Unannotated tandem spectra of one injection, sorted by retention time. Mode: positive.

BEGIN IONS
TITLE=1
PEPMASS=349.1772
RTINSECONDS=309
120.0820 8
136.0617 30
214.9788 9
221.0261 8
228.8775 13
229.8156 11
248.0049 16
258.0097 19
262.9602 11
301.9430 9
318.1225 9
330.8549 8
347.1779 16
349.1779 100
END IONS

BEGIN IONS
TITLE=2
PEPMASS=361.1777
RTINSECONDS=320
86.0937 9
97.0654 7
161.0556 9
223.0479 10
225.9484 11
238.8228 8
259.1691 10
284.1653 10
303.9995 10
313.9141 9
348.9490 8
358.9517 9
359.3669 7
361.1746 100
END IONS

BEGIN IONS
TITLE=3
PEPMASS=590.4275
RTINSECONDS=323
85.1041 13
89.0592 13
133.0851 12
165.0891 13
169.1934 14
179.1180 18
209.1163 25
228.9787 21
291.2332 27
326.2264 16
407.8634 17
519.1886 18
573.4056 28
590.4271 100
END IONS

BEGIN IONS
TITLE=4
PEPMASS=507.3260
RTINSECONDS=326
149.1269 8
155.0067 15
161.0160 7
339.2851 100
391.1219 11
408.0367 9
415.9580 8
417.8494 8
459.1750 8
471.8031 8
475.2906 17
493.2905 9
504.3715 8
507.3264 80
END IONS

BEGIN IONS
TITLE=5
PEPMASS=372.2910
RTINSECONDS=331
91.0501 30
96.0910 14
103.0228 17
107.0870 16
115.0564 16
118.0760 13
121.1081 14
174.9453 16
225.1821 14
311.0130 18
311.2466 15
345.2401 16
370.2702 100
372.2964 24
END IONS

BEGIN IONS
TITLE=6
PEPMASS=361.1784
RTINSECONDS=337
93.0559 8
152.0559 9
153.0918 8
206.0683 10
215.9992 14
236.2369 9
284.8147 8
296.2486 11
304.9211 8
322.2419 11
323.8112 11
342.9428 11
359.2215 17
361.1767 100
END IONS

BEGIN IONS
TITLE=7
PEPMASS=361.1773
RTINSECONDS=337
98.0592 14
106.0417 12
111.0809 9
131.0054 9
183.0153 12
215.0705 11
217.1939 11
292.7130 17
309.9486 18
318.8955 13
321.2440 13
323.2439 9
359.2418 20
361.1787 100
END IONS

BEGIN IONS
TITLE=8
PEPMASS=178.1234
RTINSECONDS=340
103.0375 9
119.0511 11
131.0003 10
136.0867 7
153.9355 10
154.0356 8
178.1214 100
END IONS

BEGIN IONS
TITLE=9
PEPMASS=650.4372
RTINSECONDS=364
86.0975 6
125.0005 8
136.0598 5
184.0729 100
185.0759 5
559.1452 4
650.4353 98
END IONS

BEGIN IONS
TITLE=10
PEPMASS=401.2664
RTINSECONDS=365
130.0680 13
185.1327 16
194.0412 13
211.1506 14
213.1605 11
224.1541 14
293.2302 16
307.1826 12
311.2442 20
317.2063 13
347.2197 17
358.7979 13
359.9266 12
401.2638 100
END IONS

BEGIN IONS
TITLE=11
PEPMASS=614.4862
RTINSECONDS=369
89.0596 24
133.0848 48
162.1204 10
177.1130 20
232.0759 8
402.2763 9
415.2602 28
416.2495 11
516.7768 9
518.8194 9
534.9373 11
562.5395 9
611.4135 11
614.4813 100
END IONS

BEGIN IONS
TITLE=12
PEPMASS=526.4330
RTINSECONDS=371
89.0602 8
119.0879 12
133.0858 44
148.0531 10
180.9074 9
191.0371 8
234.9187 9
327.1606 9
327.2029 95
328.2057 21
402.2819 9
417.2321 9
509.4004 20
526.4305 100
END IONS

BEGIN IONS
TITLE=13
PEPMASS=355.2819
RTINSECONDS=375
107.0500 9
152.0079 8
156.8900 6
178.1331 9
196.8851 6
227.1291 7
241.0736 8
245.2240 7
246.2238 7
263.2381 24
264.2419 8
280.0200 9
331.3006 15
355.2825 100
END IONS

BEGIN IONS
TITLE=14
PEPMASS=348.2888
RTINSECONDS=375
86.0963 9
136.0593 21
146.9139 6
148.0621 10
151.0490 10
151.0944 37
229.9949 10
252.0758 7
277.9249 6
305.9692 6
316.0976 13
317.9000 8
319.9091 9
348.2882 100
END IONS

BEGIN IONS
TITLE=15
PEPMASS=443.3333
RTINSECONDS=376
203.0262 6
208.9102 8
227.0542 9
258.8524 6
308.0182 7
315.1736 8
321.2407 5
324.8631 6
341.1438 8
341.1917 8
343.2105 6
353.7219 6
424.6510 8
443.3306 100
END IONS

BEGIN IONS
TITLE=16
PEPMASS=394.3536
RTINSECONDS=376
86.0972 7
97.0276 8
136.0615 7
150.0251 7
151.0977 7
178.0135 6
180.9797 8
189.1655 7
195.0858 6
195.1216 100
287.2332 7
302.8033 7
359.0105 7
377.3297 12
END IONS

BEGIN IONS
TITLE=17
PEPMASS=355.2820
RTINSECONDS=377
111.0804 9
115.0385 10
117.0732 10
136.0581 11
147.8616 9
155.1437 14
160.0270 9
165.0745 9
184.0159 10
208.0866 10
293.0372 11
300.1587 10
331.3078 14
355.2827 100
END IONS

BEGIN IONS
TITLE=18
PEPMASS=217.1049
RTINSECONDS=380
81.0744 15
133.9293 6
168.9534 10
169.9489 9
190.9670 4
213.9613 7
217.1033 100
END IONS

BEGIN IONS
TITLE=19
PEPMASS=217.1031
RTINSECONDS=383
130.9989 8
140.9882 10
144.0514 5
174.9577 4
177.0107 11
183.1234 8
193.1234 12
203.8887 11
217.1050 100
END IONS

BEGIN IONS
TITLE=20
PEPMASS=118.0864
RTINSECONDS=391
94.9440 6
118.0860 100
END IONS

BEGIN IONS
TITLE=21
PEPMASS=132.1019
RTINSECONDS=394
74.9372 7
86.0977 28
87.0994 8
111.0199 13
120.0276 8
121.9642 10
132.0999 100
END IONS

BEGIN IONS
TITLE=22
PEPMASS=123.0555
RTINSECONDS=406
80.0480 8
123.0552 100
END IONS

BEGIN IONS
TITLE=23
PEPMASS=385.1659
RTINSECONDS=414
128.9835 28
167.0014 41
169.0125 19
176.9998 29
181.0155 24
189.0043 100
211.0296 20
213.0153 31
217.0180 29
219.0314 19
233.0804 26
237.0438 50
383.1685 22
385.1665 31
END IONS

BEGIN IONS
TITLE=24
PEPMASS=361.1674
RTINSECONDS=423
153.9939 27
169.0146 21
185.0086 18
189.0070 18
191.0016 18
193.0165 16
199.0278 21
211.0220 20
223.0199 15
225.0420 22
229.0351 16
244.0517 17
359.1700 28
361.1678 100
END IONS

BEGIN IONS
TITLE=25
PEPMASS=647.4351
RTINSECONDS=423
343.1940 100
344.1957 20
345.2024 5
361.2060 47
362.2075 10
END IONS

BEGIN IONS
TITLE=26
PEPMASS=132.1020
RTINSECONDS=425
86.0955 100
86.9768 4
113.9688 6
115.9649 4
121.1107 5
121.9664 5
132.1004 63
END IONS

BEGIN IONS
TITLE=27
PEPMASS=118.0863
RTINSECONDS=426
117.0763 4
117.9215 3
117.9592 12
118.0862 100
END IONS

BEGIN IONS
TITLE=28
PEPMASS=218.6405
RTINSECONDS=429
93.0683 10
120.0300 8
125.9650 10
131.0037 10
149.0123 18
155.0895 12
159.0034 10
174.0901 13
207.1308 48
215.2701 7
216.1380 10
216.8712 7
217.0739 20
217.1026 100
END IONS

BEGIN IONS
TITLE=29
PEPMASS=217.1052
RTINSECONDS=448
147.0000 11
147.0710 4
177.0075 5
217.1030 100
END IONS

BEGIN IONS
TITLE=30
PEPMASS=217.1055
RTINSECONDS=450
133.9286 13
135.9153 4
145.0876 9
151.9381 8
165.1271 7
192.9662 6
193.0147 5
217.1024 100
END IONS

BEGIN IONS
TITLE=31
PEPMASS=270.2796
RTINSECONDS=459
137.0431 16
167.1461 11
168.9811 11
181.0746 10
210.2059 7
228.1538 9
254.2533 9
270.2759 100
END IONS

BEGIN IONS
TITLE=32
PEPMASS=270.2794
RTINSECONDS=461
84.0407 5
108.0555 4
137.0459 11
172.1664 4
186.9483 4
193.1229 4
193.1847 4
229.2096 2
242.9191 3
248.9049 4
266.9240 3
267.1594 3
268.2628 3
270.2819 100
END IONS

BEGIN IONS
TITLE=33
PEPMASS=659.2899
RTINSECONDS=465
133.0847 8
154.9630 9
183.9963 9
186.0824 8
198.0750 8
209.0790 9
213.0751 8
264.9740 8
274.0929 15
303.1098 9
385.1475 8
394.0860 8
551.3243 8
659.2840 100
END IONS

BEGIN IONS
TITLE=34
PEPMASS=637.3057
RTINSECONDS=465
124.0802 12
141.0666 13
163.0144 15
285.1496 11
313.2028 13
331.2137 26
332.2268 11
364.1307 11
393.0900 11
525.1804 13
526.1962 11
581.2511 25
582.2470 22
637.3031 100
END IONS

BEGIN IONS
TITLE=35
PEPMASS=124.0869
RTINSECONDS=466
123.0546 100
123.0885 7
123.9650 19
124.0408 8
124.0592 22
124.0862 77
END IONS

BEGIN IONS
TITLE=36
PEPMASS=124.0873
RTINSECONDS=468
81.0545 5
124.0858 100
END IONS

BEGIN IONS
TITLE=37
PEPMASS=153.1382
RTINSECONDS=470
89.0559 12
111.0564 15
126.0635 7
135.9647 7
153.1371 100
END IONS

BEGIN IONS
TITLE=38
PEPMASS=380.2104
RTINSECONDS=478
143.0017 43
161.0100 33
174.9857 40
181.0497 41
203.0219 34
217.0444 37
241.0763 24
253.0673 25
337.1453 28
339.1813 53
340.1952 30
341.1817 31
357.1926 100
359.2013 27
END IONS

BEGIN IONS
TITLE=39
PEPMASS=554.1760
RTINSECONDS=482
223.0656 47
225.0422 17
226.0531 10
266.9972 11
281.0538 11
285.0144 16
297.0835 17
299.0616 20
300.0594 8
355.0703 37
356.0703 9
371.1005 100
372.1028 24
373.0986 16
END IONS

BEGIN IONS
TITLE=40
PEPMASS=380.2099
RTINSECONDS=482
140.9940 11
152.9958 11
174.9910 15
189.0056 24
191.0004 14
203.0238 39
265.2581 11
339.1823 61
341.1768 19
357.1917 100
358.1880 25
359.1525 11
359.1861 26
380.2069 12
END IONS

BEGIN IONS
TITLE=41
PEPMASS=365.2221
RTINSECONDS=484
152.0564 24
176.9856 11
180.9834 12
251.0787 39
252.0885 44
253.0987 20
263.1294 12
281.8305 12
340.9421 14
343.2214 13
347.1778 13
350.2183 12
363.1707 22
365.2201 100
END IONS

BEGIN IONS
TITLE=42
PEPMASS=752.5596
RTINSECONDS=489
102.0685 19
123.0879 19
133.0905 20
146.9232 17
146.9822 20
184.0727 100
294.3104 23
361.2784 47
362.2759 18
542.2194 20
611.5325 33
612.5403 22
749.5385 24
752.5541 73
END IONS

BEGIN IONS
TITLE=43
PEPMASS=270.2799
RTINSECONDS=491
96.9221 6
101.0561 17
111.1171 9
184.9935 16
186.9469 9
189.9980 7
190.9943 12
211.1331 8
226.2564 12
251.2376 6
270.2787 100
END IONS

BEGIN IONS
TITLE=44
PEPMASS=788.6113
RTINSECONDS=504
184.0741 100
185.0792 5
603.5422 10
604.5215 4
784.5833 5
785.5829 8
786.5950 9
788.6166 23
END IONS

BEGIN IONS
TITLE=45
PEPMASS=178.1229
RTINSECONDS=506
121.0592 5
129.9705 5
134.9145 5
135.9250 8
138.0999 5
161.1074 5
178.1214 100
END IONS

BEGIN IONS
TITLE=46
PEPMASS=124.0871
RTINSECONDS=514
107.0627 6
124.0863 100
END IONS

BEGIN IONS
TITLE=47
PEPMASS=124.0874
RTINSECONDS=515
115.9622 6
124.0879 100
END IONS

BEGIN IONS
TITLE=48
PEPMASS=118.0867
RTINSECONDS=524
104.9364 8
118.0857 100
END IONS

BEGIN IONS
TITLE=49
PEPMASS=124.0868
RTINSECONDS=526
83.0620 6
124.0862 100
END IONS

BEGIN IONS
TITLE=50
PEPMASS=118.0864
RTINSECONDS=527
103.9427 7
116.0589 5
118.0846 100
END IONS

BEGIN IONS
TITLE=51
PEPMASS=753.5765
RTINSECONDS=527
86.0971 14
146.9830 14
184.0743 80
361.2730 56
362.2691 20
389.3206 12
392.2903 39
550.7975 11
570.5223 21
571.5319 16
694.5107 21
695.5199 19
696.5377 12
753.5766 100
END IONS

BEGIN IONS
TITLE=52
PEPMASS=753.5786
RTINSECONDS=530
184.0724 86
294.3162 11
307.2983 12
361.2758 68
362.2827 19
392.3000 28
484.2775 18
570.5188 39
611.5341 19
613.5584 20
694.5213 10
695.5098 26
696.5220 10
753.5802 100
END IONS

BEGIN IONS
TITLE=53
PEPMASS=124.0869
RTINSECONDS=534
123.0566 81
123.1004 13
123.9634 6
124.0859 100
END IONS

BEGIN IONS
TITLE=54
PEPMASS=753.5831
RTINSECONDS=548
161.1332 16
184.0734 100
294.3195 10
361.2723 75
362.2853 14
367.3189 10
389.3173 24
555.2551 10
570.5129 36
571.5250 35
611.5422 37
694.5144 25
695.5117 20
753.5927 75
END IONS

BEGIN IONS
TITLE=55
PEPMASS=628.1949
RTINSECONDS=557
223.0666 37
224.0652 18
225.0454 28
281.0527 21
285.0072 40
297.0818 16
299.0611 43
355.0688 57
356.0725 19
359.0299 14
371.1019 100
372.1035 19
373.1035 14
445.1273 16
END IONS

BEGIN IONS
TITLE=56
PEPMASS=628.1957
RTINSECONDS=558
223.0560 45
224.0666 17
225.0428 57
285.0063 31
299.0654 35
300.0534 21
341.0186 17
355.0663 74
356.0781 25
371.1049 100
372.1101 23
373.0811 21
373.1089 25
445.1228 18
END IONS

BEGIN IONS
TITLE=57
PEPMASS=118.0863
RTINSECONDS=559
117.0723 7
117.9600 39
118.0863 100
118.1139 17
END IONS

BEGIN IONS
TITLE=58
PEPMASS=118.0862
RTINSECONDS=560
116.9715 13
117.9579 31
118.0857 100
118.1224 6
END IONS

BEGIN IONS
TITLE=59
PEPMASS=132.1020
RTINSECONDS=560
86.0976 100
90.0570 10
97.0082 17
98.0041 12
101.0489 13
106.0147 9
107.0113 12
115.9675 8
120.0240 10
121.0206 16
122.9604 8
132.1037 84
END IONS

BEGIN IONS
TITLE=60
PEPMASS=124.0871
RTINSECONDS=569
84.0402 5
124.0866 100
END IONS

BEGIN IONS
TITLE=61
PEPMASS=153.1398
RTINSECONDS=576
96.0773 8
98.0589 12
125.9632 6
128.9927 11
140.9447 9
153.1400 100
END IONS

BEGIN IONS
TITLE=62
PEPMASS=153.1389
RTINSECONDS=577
152.0552 9
153.0656 14
153.1385 100
END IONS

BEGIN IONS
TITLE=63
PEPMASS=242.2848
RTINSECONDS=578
100.0088 4
180.9004 6
195.1144 6
201.1039 7
216.1288 7
242.2880 100
END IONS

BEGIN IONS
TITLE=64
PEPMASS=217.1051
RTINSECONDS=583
124.0766 11
151.9359 9
159.1124 17
171.9437 6
176.9529 10
182.8885 6
217.1036 100
END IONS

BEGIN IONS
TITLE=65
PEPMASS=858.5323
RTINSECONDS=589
146.9797 36
184.0726 100
207.9991 74
208.9970 11
213.1599 10
305.2593 10
651.5317 33
673.5206 44
674.5031 11
784.6009 10
797.5001 16
797.5354 12
856.5817 58
858.5255 88
END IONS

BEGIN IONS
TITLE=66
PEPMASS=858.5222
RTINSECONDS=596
184.0724 30
207.9977 100
209.0028 12
305.9806 31
306.9791 10
651.5439 15
652.5320 13
654.5502 9
673.5150 38
674.5120 9
717.4802 12
856.4735 22
856.5807 42
858.5184 60
END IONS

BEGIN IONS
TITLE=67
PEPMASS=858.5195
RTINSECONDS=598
120.9656 15
184.0707 31
207.9979 81
305.9776 33
306.9823 16
651.5374 17
673.5264 36
717.4769 14
718.4855 9
771.4959 16
816.4642 9
856.4736 31
856.5817 23
858.5196 100
END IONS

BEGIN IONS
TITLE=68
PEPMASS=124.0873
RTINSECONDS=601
123.0557 19
123.0916 17
123.9648 3
124.0406 7
124.0603 3
124.0867 100
END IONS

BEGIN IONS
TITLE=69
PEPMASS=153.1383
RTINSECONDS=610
98.0603 12
153.1388 100
END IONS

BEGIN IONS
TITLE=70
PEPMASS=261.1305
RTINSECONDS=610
121.0639 8
187.9830 9
203.0314 6
246.1295 4
252.9145 7
261.1326 100
END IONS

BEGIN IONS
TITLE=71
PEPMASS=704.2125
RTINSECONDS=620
184.0741 100
223.0617 24
297.0826 13
299.0638 16
339.2879 10
355.0698 25
356.0730 15
371.0997 52
372.0999 21
373.0995 17
429.0899 18
445.1216 32
446.1217 19
702.5446 16
END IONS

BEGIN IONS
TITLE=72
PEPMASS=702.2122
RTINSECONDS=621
184.0725 100
223.0638 30
225.0434 19
281.0511 11
285.0101 19
297.0850 21
299.0652 15
355.0690 30
356.0706 15
359.0282 14
371.1010 47
372.1044 12
429.0921 14
445.1199 22
END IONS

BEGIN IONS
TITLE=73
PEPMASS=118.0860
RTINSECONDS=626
85.9454 7
118.0867 100
END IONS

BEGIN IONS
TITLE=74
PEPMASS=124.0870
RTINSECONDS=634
105.0836 3
124.0873 100
END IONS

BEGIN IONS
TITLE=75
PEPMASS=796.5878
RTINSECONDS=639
125.0141 6
143.0835 6
146.9804 14
184.0755 42
185.0808 10
203.1769 8
655.5680 100
656.5683 35
657.5682 16
739.4557 9
793.4985 18
794.0123 6
794.5304 15
796.5801 55
END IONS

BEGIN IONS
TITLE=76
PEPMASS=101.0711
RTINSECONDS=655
101.0709 100
END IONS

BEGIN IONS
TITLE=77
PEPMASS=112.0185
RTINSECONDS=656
78.9998 87
88.0029 18
97.0095 65
98.0089 100
100.0162 43
101.0085 28
106.0125 15
107.0122 37
109.0193 38
END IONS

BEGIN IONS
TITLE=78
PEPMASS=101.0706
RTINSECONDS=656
98.0046 10
101.0706 100
END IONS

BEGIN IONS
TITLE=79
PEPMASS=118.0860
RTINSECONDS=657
116.9720 15
117.9580 10
117.9771 9
118.0868 100
END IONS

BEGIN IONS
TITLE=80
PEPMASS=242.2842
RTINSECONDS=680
85.1000 23
124.9530 5
125.0337 9
127.8406 12
156.0668 5
176.9707 10
182.0969 8
184.8883 4
198.2248 12
216.1283 5
242.2826 100
END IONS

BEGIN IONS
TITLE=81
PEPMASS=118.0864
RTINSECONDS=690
76.9196 9
118.0875 100
END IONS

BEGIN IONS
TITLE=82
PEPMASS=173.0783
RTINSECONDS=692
86.0575 10
87.0659 15
128.1055 8
133.9307 15
170.8719 5
173.0785 100
END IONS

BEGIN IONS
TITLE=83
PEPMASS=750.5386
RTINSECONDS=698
354.2803 23
364.2598 38
385.2713 98
386.2783 21
607.5045 37
607.5681 24
609.5255 92
610.5321 49
704.4699 32
746.5070 29
747.5030 74
747.6240 23
748.5178 85
750.5433 100
END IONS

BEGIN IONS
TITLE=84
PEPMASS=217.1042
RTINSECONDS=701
94.0418 6
137.0336 10
176.9419 6
217.1076 100
END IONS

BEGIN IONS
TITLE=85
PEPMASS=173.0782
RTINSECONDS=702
172.0460 11
172.1047 20
173.0790 100
173.1194 8
END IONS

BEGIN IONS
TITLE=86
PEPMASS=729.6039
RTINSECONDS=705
184.0729 63
252.2703 8
264.2691 100
265.2719 22
266.2808 5
282.2788 10
362.2751 6
530.5282 7
548.5414 20
549.5379 6
566.5536 8
710.5926 30
711.5958 19
726.5298 6
END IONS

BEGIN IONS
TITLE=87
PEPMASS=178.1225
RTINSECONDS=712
85.0428 11
91.0550 7
119.0464 15
178.1212 100
END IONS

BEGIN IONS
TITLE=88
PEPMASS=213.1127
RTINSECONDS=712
83.0849 5
84.0786 8
130.0867 100
142.1268 7
149.1243 8
155.0777 4
170.1948 11
173.1038 7
213.1136 43
END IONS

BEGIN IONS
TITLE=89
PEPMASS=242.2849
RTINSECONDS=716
114.0920 9
117.0643 7
123.0768 15
184.8986 9
207.0142 6
242.2873 100
END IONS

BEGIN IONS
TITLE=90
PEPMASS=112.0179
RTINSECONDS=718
78.9980 51
79.9985 20
88.0054 38
89.0018 23
97.0113 100
98.0104 35
100.0142 43
100.9688 9
101.1128 21
106.0156 16
107.0114 43
109.0197 78
END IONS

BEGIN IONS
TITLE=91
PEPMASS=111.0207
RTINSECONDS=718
82.0593 21
87.0049 24
88.0061 77
93.0003 22
97.0096 59
100.0102 24
101.0112 22
106.0141 100
107.0087 13
109.0163 61
END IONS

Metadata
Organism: Mus musculus
MS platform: maXis
Preparation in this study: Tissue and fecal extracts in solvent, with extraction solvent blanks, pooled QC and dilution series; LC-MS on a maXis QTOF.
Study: CalTech murine model autism study
